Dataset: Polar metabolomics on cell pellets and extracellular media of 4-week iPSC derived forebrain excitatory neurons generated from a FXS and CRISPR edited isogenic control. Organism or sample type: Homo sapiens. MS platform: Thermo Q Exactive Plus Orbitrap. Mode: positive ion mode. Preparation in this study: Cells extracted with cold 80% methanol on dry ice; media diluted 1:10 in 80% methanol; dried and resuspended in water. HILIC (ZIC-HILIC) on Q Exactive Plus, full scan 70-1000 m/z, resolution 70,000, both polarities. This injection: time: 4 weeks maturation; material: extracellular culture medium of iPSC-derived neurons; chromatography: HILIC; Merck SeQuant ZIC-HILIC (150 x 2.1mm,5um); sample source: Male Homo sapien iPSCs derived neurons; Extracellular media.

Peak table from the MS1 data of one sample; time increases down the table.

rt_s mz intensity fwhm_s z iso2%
659 258.980 5.5e4 12 - -
660 157.074 9.0e4 36 - -
662 139.018 5.9e5 16 - -
662 236.998 2.2e5 16 - -
662 300.892 7.2e4 28 - -
662 156.070 6.9e4 23 - -
662 74.095 5.9e4 43 - -
662 278.012 5.8e4 19 - -
662 244.033 3.8e4 10 - -
662 150.066 3.2e4 12 - -
662 252.972 3.2e4 9 - -
662 135.081 3.0e4 19 - -
663 178.059 2.9e5 110 - -
663 203.007 2.3e5 88 - -
663 126.078 4.3e4 19 - -
663 216.123 3.3e4 41 - -
665 156.084 5.5e4 17 - -
665 300.984 4.3e4 13 - -
665 182.081 4.0e4 10 - -
665 154.990 3.6e4 10 - -
665 105.074 3.3e4 13 - -
666 220.925 2.5e5 91 - -
666 239.932 6.4e4 77 - -
666 354.036 4.5e4 30 - -
666 284.889 4.5e4 29 - -
666 113.060 3.9e4 35 - -
668 142.948 5.7e5 14 - -
668 164.930 4.1e5 85 - -
668 183.975 1.5e5 87 - -
668 262.907 1.5e5 56 - -
668 244.903 4.4e4 22 - -
668 302.966 3.7e4 17 - -
668 254.175 3.5e4 6 - -
668 261.952 3.5e4 23 - -
668 173.092 3.4e4 19 - -
668 272.186 3.3e4 16 - -
669 201.973 1.5e5 81 - -
669 365.207 3.5e4 23 - -
669 326.280 3.3e4 10 - -
669 140.959 3.2e4 15 - -
671 265.139 4.7e5 38 1 -
671 158.922 5.7e4 81 - -
671 75.094 4.0e4 33 - -
671 174.149 3.7e4 19 - -
671 195.974 3.4e4 15 - -
671 251.160 3.3e4 9 - -
672 340.884 5.9e4 71 - -
672 83.050 5.6e4 54 - -
672 303.921 5.6e4 29 - -
672 157.989 4.5e4 12 - -
672 200.165 3.7e4 16 - -
672 115.076 3.2e4 13 - -
672 171.138 2.9e4 12 - -
674 223.955 1.5e5 84 - -
674 89.060 5.5e4 106 - -
675 242.907 9.7e4 29 - -
675 217.950 9.5e4 85 - -
675 203.956 4.0e4 23 - -
675 172.146 4.0e4 20 - -
676 180.904 1.0e5 82 - -
676 242.999 7.5e4 33 - -
676 159.100 5.9e4 26 - -
676 205.004 4.1e4 26 - -
678 200.041 7.8e4 84 - -
678 167.118 4.4e4 28 - -
678 244.033 3.5e4 14 - -
678 264.889 3.1e4 13 - -
678 185.129 2.9e4 12 - -
678 178.086 2.8e4 9 - -
679 218.984 1.0e5 84 - -
679 105.070 4.4e4 32 - -
679 202.918 3.2e4 12 - -
679 160.901 2.5e4 13 - -
681 85.040 3.8e4 19 - -
681 221.017 3.6e4 28 - -
681 340.268 3.0e4 12 - -
681 253.023 2.8e4 12 - -
682 75.058 3.6e4 23 - -
682 184.108 3.6e4 20 - -
682 182.024 3.3e4 23 - -
682 389.345 3.2e4 20 - -
684 150.027 4.2e4 32 - -
684 107.071 3.9e4 55 - -
684 225.196 3.6e4 9 - -
685 313.176 4.5e4 45 - -
685 326.280 4.1e4 13 - -
687 170.093 4.6e4 48 - -
687 185.184 3.9e4 17 - -
687 135.081 3.7e4 20 - -
687 163.087 3.5e4 33 - -
688 297.020 8.0e4 22 - -
688 275.026 4.8e4 17 - -
688 209.033 3.8e4 13 - -
688 365.207 3.7e4 19 - -
689 177.061 3.4e5 19 - -
689 177.087 2.5e5 19 - -
689 195.059 1.4e5 20 - -
689 235.052 1.1e5 20 - -
689 344.185 1.0e5 13 - -
689 167.107 4.7e4 97 - -
689 287.121 4.7e4 23 - -
689 183.113 4.6e4 36 - -
689 117.068 3.9e4 10 - -
689 188.107 3.8e4 29 - -
689 141.077 3.3e4 14 - -
691 217.054 1.7e5 22 - -
691 196.093 9.4e4 22 - -
691 275.038 7.4e4 13 - -
691 283.025 7.4e4 20 - -
691 168.123 5.3e4 42 - -
691 252.063 4.4e4 10 - -
691 177.113 4.2e4 22 - -
691 297.008 3.9e4 10 - -
691 132.056 3.8e4 27 - -
691 107.086 3.0e4 27 - -
692 97.077 5.0e5 6 - -
692 237.120 4.9e4 14 - -
692 110.097 4.7e4 10 - -
692 261.952 4.3e4 32 - -
692 331.133 4.0e4 7 - -
692 290.269 4.0e4 14 - -
692 286.958 4.0e4 9 - -
692 241.180 3.9e4 13 - -
692 228.171 3.7e4 30 - -
692 284.961 3.7e4 16 - -
692 171.077 3.7e4 7 - -
694 354.206 7.4e4 19 - -
694 134.094 5.2e4 14 - -
694 253.097 5.0e4 17 - -
694 182.118 4.6e4 19 - -
694 200.165 4.3e4 42 - -
694 118.075 3.9e4 10 - -
694 319.002 3.4e4 14 - -
695 195.113 3.5e4 6 - -
697 85.040 4.6e4 46 - -
697 192.143 3.9e4 27 - -
697 202.918 3.3e4 13 - -
698 157.170 7.4e4 74 - -
698 221.074 4.8e4 133 - -
698 135.067 4.2e4 59 - -
698 133.086 3.6e4 25 - -
698 185.129 3.1e4 9 - -
700 133.105 2.1e5 117 - -
700 137.071 1.4e5 38 - -
700 164.093 4.8e4 100 - -
700 144.077 4.6e4 68 - -
700 154.990 4.2e4 26 - -
700 194.154 3.9e4 33 - -
700 235.080 3.7e4 7 - -
701 239.106 5.9e4 30 - -
701 123.081 4.4e4 51 - -
701 232.170 4.3e4 32 - -
701 160.902 4.1e4 13 - -
702 189.135 6.5e5 17 1 -
702 191.139 4.3e5 33 - -
702 168.113 5.3e4 95 - -
702 172.112 4.4e4 22 - -
702 143.118 4.3e4 39 - -
702 113.035 3.1e4 17 - -
704 173.129 1.6e5 32 - -
705 97.077 4.8e5 17 - -
705 383.217 5.2e4 49 - -
705 153.091 3.4e4 10 - -
707 165.077 4.5e4 33 - -
707 241.180 3.6e4 10 - -
707 171.138 3.3e4 10 - -
708 284.889 4.6e4 39 - -
708 308.091 4.3e4 7 - -
708 354.036 4.2e4 33 - -
708 303.921 3.6e4 14 - -
708 188.092 3.5e4 13 - -
708 180.138 3.4e4 14 - -
708 162.097 2.7e4 12 - -
710 161.129 9.9e4 22 - -
710 142.098 4.0e4 49 - -
710 195.975 3.7e4 16 - -
710 96.064 3.2e4 17 - -
711 150.066 4.1e4 59 - -
711 117.091 3.5e4 10 - -
711 178.086 3.5e4 27 - -
713 244.033 3.8e4 27 - -
713 105.070 3.5e4 13 - -
713 200.237 3.4e4 13 - -
714 226.180 3.5e4 12 - -
714 141.077 3.5e4 14 - -
716 99.067 6.8e4 168 - -
716 96.056 5.8e4 177 - -
716 154.990 4.5e4 29 - -
716 216.123 3.6e4 9 - -
716 197.129 3.5e4 22 - -
716 160.902 3.3e4 7 - -
717 156.991 7.5e4 48 - -
717 108.056 5.5e4 106 - -
717 193.109 5.5e4 51 - -
717 238.180 4.4e4 20 - -
717 168.123 4.1e4 19 - -
717 232.181 3.1e4 12 - -
718 132.077 1.8e5 6 - -
718 130.050 1.7e5 6 - -
718 186.912 1.5e5 53 - -
718 234.918 1.2e5 36 - -
718 137.064 1.1e5 26 - -
718 274.910 9.0e4 25 - -
718 168.946 8.3e4 48 - -
718 120.102 7.2e4 53 - -
718 226.905 7.2e4 43 - -
718 250.892 5.8e4 33 - -
718 110.097 4.3e4 36 - -
718 212.033 4.1e4 26 - -
718 326.280 3.8e4 14 - -
718 184.108 3.8e4 22 - -
718 220.170 3.7e4 7 - -
718 182.081 3.3e4 10 - -
720 162.929 6.9e4 53 - -
720 300.892 4.4e4 33 - -
720 191.093 4.0e4 25 - -
720 232.170 3.6e4 33 - -
721 139.018 7.0e5 54 - -
721 222.921 1.0e5 46 - -
721 280.984 6.7e4 80 - -
721 163.033 6.3e4 45 - -
721 209.139 4.0e4 12 - -
721 155.093 4.0e4 19 - -
723 223.154 5.2e4 104 - -
723 154.061 4.8e4 10 - -
723 708.510 4.7e4 19 - -
723 223.169 4.6e4 113 - -
723 429.279 4.4e4 26 - -
723 176.092 3.5e4 10 - -
723 192.138 3.2e4 19 - -
724 131.086 2.1e5 260 - -
724 153.091 5.8e4 27 - -
724 150.103 5.7e4 111 - -
724 237.164 5.6e4 78 - -
724 113.060 5.0e4 49 - -
724 202.918 4.8e4 30 - -
724 264.889 4.1e4 39 - -
724 209.165 4.1e4 22 - -
726 186.944 2.2e5 49 - -
726 111.044 6.0e4 16 - -
726 165.113 4.3e4 38 - -
726 234.149 4.2e4 25 - -
726 161.082 4.1e4 30 - -
726 186.124 4.1e4 33 - -
726 187.144 3.9e4 19 - -
726 365.207 3.8e4 22 - -
727 120.973 1.7e5 82 - -
727 166.065 1.5e5 326 - -
727 137.123 7.5e4 17 - -
727 244.903 6.1e4 45 - -
727 203.956 5.7e4 36 - -
727 167.118 4.8e4 84 - -
727 178.086 4.0e4 6 - -
727 235.181 3.7e4 10 - -
728 137.060 1.5e5 13 - -
728 226.937 9.0e4 29 - -
728 136.950 8.2e4 53 - -
728 133.076 7.1e4 17 - -
728 187.108 5.5e4 38 - -
728 284.207 5.5e4 56 - -
730 138.068 3.7e5 19 - -
730 137.077 3.2e5 17 - -
730 94.066 2.5e5 22 - -
730 137.076 2.2e5 27 - -
730 137.078 1.5e5 19 - -
730 137.054 7.2e4 10 - -
730 204.923 6.5e4 33 - -
730 78.956 6.0e4 30 - -
730 106.053 5.8e4 97 - -
730 161.999 4.8e4 27 - -
730 132.056 4.3e4 22 - -
730 140.021 4.3e4 20 - -
730 105.074 2.9e4 13 - -
731 137.066 3.3e5 19 - -
731 137.067 3.2e5 10 - -
731 137.058 7.6e4 19 - -
731 181.031 6.7e4 80 - -
731 108.045 5.4e4 117 - -
731 201.160 4.9e4 94 - -
731 151.035 4.7e4 94 - -
731 170.081 4.3e4 49 - -
731 119.061 4.3e4 27 - -
731 188.107 3.3e4 12 - -
733 144.928 3.6e5 82 - -
733 122.007 1.9e5 84 - -
733 93.057 6.2e4 14 - -
733 170.093 5.9e4 52 - -
733 137.019 5.4e4 17 - -
733 143.118 5.2e4 20 - -
733 136.112 4.8e4 53 - -
733 185.129 4.1e4 17 - -
733 157.989 4.1e4 32 - -
733 195.113 4.1e4 33 - -
733 194.154 3.6e4 17 - -
734 139.018 6.8e5 17 - -
734 202.922 1.1e5 36 - -
734 139.075 1.1e5 20 - -
734 137.086 6.9e4 16 - -
734 374.903 6.8e4 27 - -
734 178.098 6.0e4 68 - -
734 375.937 5.8e4 30 - -
734 178.036 5.5e4 162 - -
734 197.009 5.2e4 82 - -
734 340.268 5.0e4 19 - -
734 141.077 4.2e4 9 - -
734 314.269 3.9e4 75 - -
734 165.077 3.8e4 12 - -
734 124.004 3.8e4 14 - -
734 160.902 3.4e4 19 - -
734 105.070 3.2e4 13 - -
736 137.082 2.2e5 33 - -
736 88.096 5.1e4 35 - -
736 297.242 4.8e4 16 - -
736 114.105 4.3e4 12 - -
736 221.017 4.2e4 9 - -
736 297.960 4.0e4 12 - -
736 123.081 3.7e4 20 - -
736 105.034 3.5e4 49 - -
736 115.076 3.2e4 17 - -
736 183.149 3.0e4 12 - -
737 145.934 5.7e4 100 - -
737 193.109 5.0e4 20 - -
737 195.138 4.9e4 80 - -
737 290.269 4.8e4 43 - -
737 150.027 4.7e4 14 - -
737 107.086 4.0e4 22 - -
739 94.046 6.8e4 25 - -
739 75.094 4.8e4 65 - -
739 211.097 4.4e4 22 - -
739 183.113 4.1e4 20 - -
739 216.123 3.4e4 17 - -
741 140.071 4.4e4 6 - -
741 333.017 3.4e4 12 - -
743 182.024 4.6e4 48 - -
744 168.069 4.1e4 13 - -
744 337.033 3.7e4 6 - -
746 249.067 1.6e5 30 - -
746 74.095 7.3e4 30 - -
746 221.150 6.0e4 23 - -
747 322.077 1.1e5 12 - -
747 212.106 7.8e4 13 - -
747 315.039 6.3e4 9 - -
747 178.086 4.3e4 23 - -
747 177.113 4.3e4 10 - -
747 135.081 3.4e4 25 - -
749 231.069 3.2e5 33 - -
749 600.284 1.8e5 26 - -
749 147.106 1.6e5 17 - -
749 130.081 1.0e5 12 - -
749 235.081 8.0e4 27 - -
749 331.165 7.7e4 16 - -
749 267.059 7.2e4 32 - -
749 147.121 6.6e4 9 - -
749 247.043 6.2e4 32 - -
749 147.123 6.0e4 10 - -
749 479.123 5.9e4 17 - -
749 360.167 4.7e4 13 - -
749 211.072 4.5e4 22 - -
749 250.101 3.7e4 14 - -
750 210.109 2.0e5 26 - -
750 344.059 9.8e4 10 - -
750 527.251 9.2e4 13 - -
750 457.129 8.8e4 10 - -
750 369.225 8.7e4 16 - -
750 353.147 8.7e4 14 - -
750 246.181 8.6e4 16 - -
750 377.162 7.7e4 20 - -
750 505.257 7.3e4 14 - -
750 366.041 5.6e4 7 - -
750 433.204 5.1e4 13 - -
750 162.113 5.0e4 26 - -
750 483.275 4.6e4 10 - -
752 136.107 3.0e5 17 1 -
752 209.075 2.7e5 30 - -
752 315.188 2.6e5 16 1 -
752 365.105 2.2e5 43 1 -
752 244.098 2.2e5 68 - -
752 337.170 2.1e5 17 1 -
752 226.086 1.4e5 25 - -
752 266.079 1.0e5 32 - -
752 293.218 9.9e4 7 - -
752 267.113 9.2e4 26 - -
752 435.146 8.2e4 17 - -
752 289.041 7.7e4 32 - -
752 110.097 5.8e4 9 - -
752 251.160 5.5e4 59 - -
752 240.143 5.3e4 17 - -
752 252.048 5.2e4 14 - -
752 521.235 4.9e4 9 - -
752 170.081 4.9e4 13 - -
752 198.128 4.8e4 42 - -
753 153.133 5.7e5 17 - -
753 359.164 3.5e5 17 - -
753 311.035 1.8e5 27 - -
753 173.129 1.7e5 19 - -
753 89.098 1.6e5 16 - -
753 185.069 1.3e5 13 - -
753 260.072 1.3e5 29 - -
753 289.053 1.2e5 22 - -
753 207.051 1.2e5 22 - -
